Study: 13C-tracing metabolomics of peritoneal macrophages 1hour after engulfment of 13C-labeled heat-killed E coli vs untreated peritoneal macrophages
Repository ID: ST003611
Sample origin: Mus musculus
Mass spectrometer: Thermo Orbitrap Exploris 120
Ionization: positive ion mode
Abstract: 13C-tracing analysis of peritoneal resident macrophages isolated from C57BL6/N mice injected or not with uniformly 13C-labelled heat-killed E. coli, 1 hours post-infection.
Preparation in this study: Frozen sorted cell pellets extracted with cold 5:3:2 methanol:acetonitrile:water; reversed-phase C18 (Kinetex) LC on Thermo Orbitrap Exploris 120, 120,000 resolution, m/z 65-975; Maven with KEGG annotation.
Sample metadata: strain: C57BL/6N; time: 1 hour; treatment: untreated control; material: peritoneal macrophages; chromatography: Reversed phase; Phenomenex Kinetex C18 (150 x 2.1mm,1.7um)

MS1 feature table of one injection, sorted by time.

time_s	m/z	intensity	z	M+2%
1	98.014	1.3e6	-	-
2	100.014	1.5e5	-	-
3	115.964	2.0e5	-	-
3	158.003	6.4e5	-	-
3	184.986	5.3e5	-	-
3	100.513	6.3e4	-	-
3	101.012	6.6e4	-	-
3	91.028	1.4e5	-	-
3	143.959	1.0e5	-	-
4	186.956	1.5e6	-	-
4	98.014	1.5e6	-	-
4	119.029	9.5e4	-	-
5	115.964	1.6e5	-	-
5	143.959	1.1e5	-	-
6	171.993	5.8e5	-	-
7	68.993	6.6e5	-	-
7	143.959	1.0e5	-	-
7	193.930	6.0e5	-	-
7	101.012	9.2e4	-	-
8	111.020	1.7e6	-	-
8	118.528	8.0e5	-	-
8	143.959	1.2e5	-	-
9	98.014	1.4e6	-	-
9	90.507	4.9e5	-	-
9	186.956	1.7e6	-	-
9	91.028	1.5e5	-	-
9	118.528	6.9e5	-	-
9	158.003	6.8e5	-	-
10	171.993	7.1e5	1	-
10	68.993	5.8e5	-	-
10	97.515	1.7e6	-	-
10	158.964	8.3e4	-	-
11	184.986	7.4e5	-	-
11	101.011	9.6e4	-	-
11	156.991	1.8e5	-	-
12	115.964	2.3e5	-	-
12	90.507	5.2e5	-	-
12	91.505	2.0e5	-	-
13	171.993	7.6e5	1	-
13	100.014	2.4e5	-	-
13	161.970	1.3e5	-	-
13	143.959	1.2e5	-	-
13	118.528	7.6e5	-	-
13	112.520	8.2e4	-	-
13	172.956	3.3e5	-	-
13	101.012	8.9e4	-	-
14	98.510	2.3e5	-	-
14	115.964	2.2e5	-	-
14	184.986	6.7e5	-	-
14	149.956	9.6e4	-	-
14	119.029	7.5e4	-	-
14	98.016	6.6e4	-	-
15	74.096	5.7e5	-	-
16	74.096	5.2e5	-	-
16	101.012	8.3e4	-	-
17	148.977	5.7e5	-	-
17	112.519	6.3e4	-	-
17	98.014	1.3e6	1	-
17	115.964	2.2e5	-	-
18	143.959	1.0e5	-	-
18	119.029	6.3e4	-	-
18	171.993	8.0e5	-	-
18	158.003	6.3e5	-	-
18	130.967	5.3e5	-	-
19	199.988	5.9e5	1	-
19	118.528	6.3e5	-	-
20	111.020	1.7e6	-	-
20	259.894	1.4e5	-	-
20	68.994	5.2e5	-	-
20	143.959	1.0e5	-	-
20	112.520	9.5e4	-	-
21	90.507	4.6e5	-	-
21	100.510	1.2e6	-	-
21	118.528	7.5e5	-	-
21	89.011	7.2e4	-	-
21	119.029	8.5e4	-	-
21	158.965	7.6e4	-	-
22	202.078	1.1e6	-	-
22	74.096	5.9e5	-	-
22	112.018	6.5e5	-	-
22	68.994	4.9e5	-	-
22	303.884	1.4e5	-	-
22	171.993	7.7e5	-	-
23	131.974	1.2e6	-	-
23	241.884	1.4e5	-	-
23	90.507	4.3e5	-	-
24	171.993	7.2e5	-	-
24	118.528	7.4e5	-	-
24	111.020	1.5e6	-	-
25	202.078	1.1e6	-	-
25	143.959	9.2e4	-	-
25	131.974	1.2e6	-	-
25	114.972	3.7e5	-	-
26	91.028	1.3e5	-	-
26	115.964	1.8e5	-	-
27	118.528	6.7e5	-	-
27	74.096	6.1e5	-	-
27	176.972	1.3e6	-	-
27	199.988	6.4e5	-	-
27	100.510	1.2e6	-	-
27	112.520	6.8e4	-	-
27	68.994	5.3e5	-	-
28	158.003	5.7e5	-	-
28	282.910	2.0e5	-	-
28	143.959	8.9e4	-	-
28	275.889	8.5e4	-	-
28	101.012	8.5e4	-	-
29	90.507	3.6e5	-	-
29	91.028	1.3e5	-	-
29	171.993	7.2e5	-	-
30	68.993	4.4e5	-	-
30	119.029	8.6e4	-	-
31	111.020	1.5e6	-	-
31	118.528	8.4e5	-	-
31	110.018	6.4e4	-	-
31	112.520	6.4e4	-	-
31	111.020	1.4e6	-	-
31	100.510	1.1e6	-	-
31	448.291	2.0e5	-	-
31	87.506	6.4e4	-	-
32	171.993	6.9e5	-	-
32	115.964	1.7e5	-	-
32	143.959	9.2e4	-	-
32	258.886	7.8e4	-	-
32	184.986	5.4e5	-	-
32	100.014	1.8e5	-	-
32	111.020	1.4e6	-	-
32	68.994	5.2e5	-	-
32	161.970	1.0e5	-	-
33	205.438	5.2e5	3	-
33	94.545	1.3e5	-	-
33	98.016	7.5e4	-	-
33	300.645	7.5e4	-	-
33	112.520	6.9e4	-	-
33	307.653	2.3e5	2	-
33	74.034	1.4e5	-	-
33	200.766	1.2e5	-	-
33	71.529	1.1e5	-	-
33	244.947	1.0e5	-	-
33	72.028	9.8e4	-	-
33	263.146	8.5e4	-	-
33	71.029	1.1e6	-	-
33	83.039	5.6e5	-	-
33	97.992	3.0e5	-	-
33	102.553	2.8e5	-	-
33	152.036	2.4e5	-	-
33	94.547	2.4e5	-	-
33	100.033	1.8e5	-	-
33	177.958	1.7e5	-	-
33	81.014	1.5e5	-	-
33	100.025	1.1e5	-	-
33	104.031	1.1e5	-	-
33	141.051	1.1e5	-	-
33	235.000	1.0e5	-	-
33	139.018	9.3e4	-	-
33	151.983	9.1e4	-	-
33	119.001	8.7e4	-	-
33	132.077	8.4e4	-	-
33	163.491	7.5e4	-	-
33	250.612	6.2e4	-	-
34	83.038	1.7e6	-	-
34	143.997	1.6e6	-	-
34	128.019	8.8e5	1	16
34	110.542	6.3e5	-	-
34	82.022	5.1e5	-	-
34	102.536	4.7e5	-	-
34	95.044	4.7e5	-	-
34	111.039	4.7e5	-	-
34	110.009	4.4e5	-	-
34	94.546	3.6e5	-	-
34	255.939	3.2e5	-	-
34	74.531	2.5e5	-	-
34	195.968	2.3e5	-	-
34	239.967	2.1e5	-	-
34	79.520	1.8e5	-	-
34	218.984	1.6e5	-	-
34	273.949	1.5e5	-	-
34	104.542	1.3e5	-	-
34	169.046	1.3e5	-	-
34	203.007	9.4e4	-	-
34	296.966	8.3e4	-	-
34	154.486	8.3e4	-	-
34	225.912	7.9e4	-	-
34	207.986	7.4e4	-	-
34	82.014	6.5e4	-	-
34	216.951	6.4e4	-	-
34	237.908	6.3e4	-	-
34	88.023	1.0e6	-	-
34	271.916	7.6e5	1	-
34	123.040	5.5e5	1	10
34	92.522	5.2e5	-	-
34	248.900	2.6e5	-	-
34	84.960	2.1e5	-	-
34	99.034	2.0e5	-	-
34	74.032	1.7e5	-	-
34	129.979	1.6e5	-	-
34	142.978	1.6e5	-	-
34	260.924	1.6e5	-	-
34	255.944	1.6e5	-	-
34	185.023	1.4e5	-	-
